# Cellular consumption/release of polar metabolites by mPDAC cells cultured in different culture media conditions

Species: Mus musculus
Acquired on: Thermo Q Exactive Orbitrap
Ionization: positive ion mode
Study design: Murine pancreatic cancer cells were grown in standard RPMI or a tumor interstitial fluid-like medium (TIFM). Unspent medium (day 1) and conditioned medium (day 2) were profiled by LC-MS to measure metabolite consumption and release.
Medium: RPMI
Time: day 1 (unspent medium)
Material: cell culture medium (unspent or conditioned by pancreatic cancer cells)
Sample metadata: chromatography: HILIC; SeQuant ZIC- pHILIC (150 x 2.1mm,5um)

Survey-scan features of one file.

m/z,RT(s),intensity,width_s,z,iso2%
292.152,580,2.8e5,13,-,-
281.031,580,2.7e5,15,-,-
392.168,580,2.6e5,21,-,-
204.087,580,2.1e5,13,-,-
85.202,580,1.2e5,15,-,-
148.043,581,5.6e5,13,-,-
199.101,581,4.2e5,21,-,-
469.080,581,2.7e5,24,-,-
759.216,581,2.3e5,13,-,-
284.080,582,5.2e5,15,-,-
169.134,582,3.0e5,21,-,-
212.113,582,3.0e5,8,-,-
146.981,583,2.5e5,26,-,-
74.214,583,1.9e5,5,-,-
515.191,584,3.9e5,11,-,-
256.780,584,2.1e5,14,-,-
191.041,586,4.9e5,6,-,-
130.011,586,3.3e5,5,-,-
94.340,586,2.3e5,8,-,-
335.123,587,4.2e5,8,-,-
523.457,588,5.6e5,14,-,-
216.327,588,4.4e5,7,-,-
384.581,588,3.7e5,19,-,-
130.041,589,6.3e5,12,-,-
464.253,589,6.1e5,9,-,-
105.085,589,6.1e5,14,-,-
294.446,589,5.9e5,19,-,-
85.048,589,5.8e5,18,-,-
250.888,589,5.1e5,18,-,-
74.220,589,4.1e5,7,-,-
176.484,589,3.8e5,9,-,-
152.945,589,3.5e5,16,-,-
135.339,589,3.2e5,7,-,-
81.562,589,2.9e5,20,-,-
79.115,589,2.8e5,21,-,-
151.110,590,6.2e5,14,-,-
586.855,590,5.4e5,9,-,-
138.040,590,5.3e5,9,-,-
469.809,590,5.2e5,15,-,-
256.783,590,4.7e5,14,-,-
94.785,590,4.2e5,16,-,-
115.984,590,4.0e5,13,-,-
264.962,590,4.0e5,19,-,-
205.905,590,3.8e5,21,-,-
188.447,590,3.8e5,8,-,-
107.608,590,3.8e5,16,-,-
173.116,590,3.8e5,19,-,-
96.144,590,3.8e5,20,-,-
85.261,590,3.7e5,20,-,-
121.251,590,3.6e5,19,-,-
80.499,590,3.6e5,9,-,-
753.799,590,3.5e5,9,-,-
85.197,590,3.4e5,13,-,-
98.794,590,3.4e5,9,-,-
506.434,590,3.3e5,24,-,-
93.455,590,3.3e5,20,-,-
90.458,590,3.2e5,21,-,-
88.803,590,2.9e5,13,-,-
74.228,590,2.9e5,21,-,-
83.752,590,2.8e5,14,-,-
865.298,591,5.6e5,16,-,-
261.081,591,5.3e5,18,-,-
85.052,591,5.2e5,13,-,-
662.521,591,5.1e5,14,-,-
221.040,591,4.9e5,19,-,-
128.709,591,4.7e5,15,-,-
168.775,591,4.6e5,19,-,-
245.196,591,4.5e5,16,-,-
136.105,591,4.4e5,16,-,-
167.059,591,4.4e5,14,-,-
158.611,591,4.1e5,18,-,-
192.272,591,4.1e5,19,-,-
137.071,591,4.1e5,12,-,-
115.963,591,3.9e5,12,-,-
141.667,591,3.8e5,7,-,-
109.809,591,3.8e5,16,-,-
102.889,591,3.5e5,8,-,-
119.962,591,3.2e5,18,-,-
140.854,591,3.2e5,15,-,-
99.431,591,3.1e5,21,-,-
86.420,591,3.1e5,15,-,-
87.603,591,3.0e5,18,-,-
88.807,591,2.9e5,12,-,-
78.775,591,2.9e5,14,-,-
85.201,591,2.8e5,14,-,-
76.776,591,2.5e5,8,-,-
753.787,593,6.2e5,19,-,-
411.562,593,6.1e5,13,-,-
668.142,593,6.1e5,11,-,-
184.731,593,5.5e5,14,-,-
360.173,593,5.2e5,13,-,-
92.482,593,5.0e5,11,-,-
146.713,593,4.7e5,14,-,-
165.625,593,4.3e5,19,-,-
104.427,593,4.1e5,13,-,-
89.217,593,4.0e5,18,-,-
117.451,593,4.0e5,16,-,-
121.901,593,3.9e5,15,-,-
119.329,593,3.9e5,14,-,-
206.153,593,3.8e5,9,-,-
75.486,593,3.7e5,13,-,-
155.739,593,3.7e5,15,-,-
82.646,593,3.7e5,19,-,-
301.950,593,3.6e5,18,-,-
144.157,593,3.6e5,18,-,-
784.875,593,3.6e5,9,-,-
115.978,593,3.6e5,18,-,-
255.203,593,3.5e5,15,-,-
188.445,593,3.4e5,20,-,-
85.208,593,3.3e5,13,-,-
103.912,593,3.3e5,12,-,-
80.151,593,3.3e5,19,-,-
86.032,593,2.9e5,20,-,-
211.764,594,4.9e5,19,-,-
586.865,594,4.8e5,16,-,-
115.985,594,4.7e5,9,-,-
197.556,594,4.5e5,16,-,-
312.401,594,4.5e5,15,-,-
98.824,594,4.4e5,9,-,-
275.096,594,4.4e5,9,-,-
74.024,594,4.3e5,18,-,-
85.205,594,4.2e5,8,-,-
97.533,594,4.2e5,18,-,-
287.218,594,4.1e5,15,-,-
128.005,594,4.0e5,8,-,-
167.680,594,4.0e5,25,-,-
98.002,594,3.9e5,16,-,-
119.328,594,3.9e5,16,-,-
162.562,594,3.7e5,12,-,-
150.226,594,3.7e5,15,-,-
108.151,594,3.7e5,14,-,-
227.562,594,3.7e5,14,-,-
74.241,594,3.6e5,7,-,-
455.315,594,3.6e5,15,-,-
73.611,594,3.5e5,9,-,-
133.820,594,3.5e5,13,-,-
98.806,594,3.4e5,12,-,-
85.213,594,3.3e5,16,-,-
74.540,594,3.3e5,22,-,-
91.724,594,3.3e5,8,-,-
109.253,594,3.2e5,11,-,-
125.920,594,3.1e5,19,-,-
90.042,594,3.0e5,22,-,-
159.633,595,5.7e5,14,-,-
232.649,595,5.6e5,18,-,-
206.266,595,5.2e5,11,-,-
206.260,595,4.9e5,11,-,-
98.835,595,4.6e5,9,-,-
437.022,595,4.5e5,16,-,-
115.618,595,4.4e5,19,-,-
138.053,595,4.0e5,9,-,-
271.363,595,3.9e5,7,-,-
115.999,595,3.9e5,13,-,-
130.864,595,3.8e5,20,-,-
166.993,595,3.8e5,11,-,-
74.852,595,3.6e5,18,-,-
93.018,595,3.6e5,16,-,-
206.086,595,3.5e5,9,-,-
138.014,595,3.5e5,16,-,-
98.830,595,3.4e5,16,-,-
74.250,595,2.7e5,13,-,-
85.220,595,2.5e5,12,-,-
98.828,596,3.8e5,14,-,-
98.801,596,3.3e5,8,-,-
257.045,597,5.7e5,5,-,-
159.631,597,3.8e5,14,-,-
115.995,597,2.9e5,16,-,-
341.406,597,2.4e5,11,-,-
116.035,598,4.4e5,5,-,-
99.056,600,3.5e5,80,-,-
128.023,600,3.1e5,9,-,-
415.213,600,2.9e5,12,-,-
586.850,600,2.4e5,8,-,-
87.056,601,4.9e5,9,-,-
144.066,601,3.2e5,26,-,-
662.500,601,2.9e5,6,-,-
181.128,601,2.6e5,6,-,-
424.009,601,2.5e5,9,-,-
105.999,601,2.3e5,9,-,-
463.973,601,2.2e5,7,-,-
424.148,602,4.4e5,9,-,-
161.094,602,3.0e5,23,-,-
166.108,602,2.9e5,7,-,-
250.093,603,6.0e5,14,-,-
185.093,603,3.1e5,31,-,-
171.017,603,2.0e5,6,-,-
238.181,603,1.9e5,80,-,-
166.098,604,3.2e5,103,-,-
155.739,604,1.3e5,8,-,-
172.990,606,5.2e5,12,-,-
355.369,606,3.6e5,277,-,-
310.133,606,2.1e5,14,-,-
185.129,606,2.0e5,31,-,-
290.085,606,1.8e5,11,-,-
176.103,607,5.8e5,12,-,-
219.077,607,3.0e5,11,-,-
179.084,607,2.9e5,12,-,-
127.087,607,2.5e5,54,-,-
159.057,607,2.4e5,15,-,-
177.070,607,1.4e5,13,-,-
